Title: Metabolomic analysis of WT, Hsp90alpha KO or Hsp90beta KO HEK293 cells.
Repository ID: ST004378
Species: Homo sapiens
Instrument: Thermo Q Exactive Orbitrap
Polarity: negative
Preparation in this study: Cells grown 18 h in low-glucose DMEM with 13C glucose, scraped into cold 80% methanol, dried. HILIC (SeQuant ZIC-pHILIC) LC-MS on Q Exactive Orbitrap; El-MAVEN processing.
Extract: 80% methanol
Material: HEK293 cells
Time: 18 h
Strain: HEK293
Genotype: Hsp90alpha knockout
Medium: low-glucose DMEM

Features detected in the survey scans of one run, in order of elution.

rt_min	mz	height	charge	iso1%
12.00	169.062	7.6e4	-	-
12.00	167.035	6.1e4	-	-
12.02	178.054	2.1e5	-	-
12.02	122.025	2.0e5	-	-
12.02	265.043	1.3e5	-	-
12.02	132.058	1.1e5	-	-
12.02	185.057	1.1e5	-	-
12.02	313.171	8.7e4	-	-
12.02	205.030	7.0e4	-	-
12.02	685.194	6.5e4	-	-
12.04	146.569	2.1e5	-	-
12.04	139.004	2.1e5	-	-
12.04	403.054	2.1e5	-	-
12.04	501.031	1.6e5	-	-
12.04	259.022	1.6e5	-	-
12.04	171.041	1.3e5	-	-
12.04	367.066	1.3e5	-	-
12.04	185.155	1.3e5	-	-
12.04	948.676	1.2e5	-	-
12.04	393.095	1.2e5	-	-
12.04	168.030	9.1e4	-	-
12.04	274.141	8.4e4	-	-
12.04	187.098	8.4e4	-	-
12.04	125.121	8.1e4	-	-
12.04	183.005	7.8e4	-	-
12.04	108.061	7.7e4	-	-
12.04	807.162	6.7e4	-	-
12.04	194.989	3.8e4	-	-
12.04	173.046	3.8e4	-	-
12.04	246.005	3.6e4	-	-
12.06	275.045	2.9e5	-	-
12.06	262.025	8.6e4	-	-
12.06	534.064	8.3e4	-	-
12.06	157.014	7.7e4	-	-
12.06	70.236	7.7e4	-	-
12.06	165.067	7.5e4	-	-
12.06	182.034	7.5e4	-	-
12.08	112.052	4.6e5	-	-
12.08	210.012	1.6e5	-	-
12.08	326.039	1.3e5	-	-
